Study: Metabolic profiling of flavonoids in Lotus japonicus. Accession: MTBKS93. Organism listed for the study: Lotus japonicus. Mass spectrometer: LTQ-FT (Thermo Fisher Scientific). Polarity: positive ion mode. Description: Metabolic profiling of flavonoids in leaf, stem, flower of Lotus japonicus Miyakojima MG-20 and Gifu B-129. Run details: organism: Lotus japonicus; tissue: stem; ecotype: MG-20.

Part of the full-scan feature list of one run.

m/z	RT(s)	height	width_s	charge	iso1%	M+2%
249.2058	469	2.4e4	15	-	-	-
365.1052	471	4.0e4	25	-	-	-
266.2324	471	1.9e4	14	-	-	-
360.1498	474	2.0e4	5	-	-	-
381.0765	477	7.9e4	2	-	-	-
378.0349	477	4.0e4	15	-	-	-
381.0790	478	5.1e4	10	-	-	-
609.2663	480	6.9e4	3	-	-	-
380.0321	480	2.1e4	37	-	-	-
249.2058	483	2.4e4	6	-	-	-
266.2324	486	1.4e4	4	-	-	-
1140.6148	486	2.6e4	3	-	-	-
376.0379	490	4.0e4	24	-	-	-
381.0791	491	1.7e4	18	-	-	-
378.0349	495	3.5e4	9	-	-	-
249.2058	495	2.5e4	12	-	-	-
266.2321	497	1.5e4	5	-	-	-
377.0386	498	3.4e4	3	-	-	-
379.0404	498	2.7e4	3	-	-	-
380.0333	499	3.7e4	2	-	-	-
266.2324	501	1.5e4	4	-	-	-
249.2058	502	2.4e4	5	-	-	-
249.2058	506	2.3e4	4	1	20	-
266.2324	506	1.8e4	10	-	-	-
378.0349	507	3.6e4	15	-	-	-
340.1211	508	3.6e4	4	-	-	-
360.1498	508	2.0e4	13	-	-	-
249.2058	510	2.4e4	6	-	-	-
377.0430	511	3.0e4	3	-	-	-
381.0791	512	1.6e4	13	-	-	-
271.1878	513	1.6e4	11	-	-	-
249.2058	515	2.3e4	3	-	-	-
266.2324	517	1.8e4	7	-	-	-
360.1499	521	2.0e4	23	-	-	-
266.2324	525	1.7e4	6	-	-	-
365.1048	526	6.0e4	3	-	-	-
249.2058	526	2.4e4	8	-	-	-
266.2323	528	1.6e4	3	-	-	-
381.1310	532	3.3e4	3	-	-	-
1118.6785	532	1.4e4	4	-	-	-
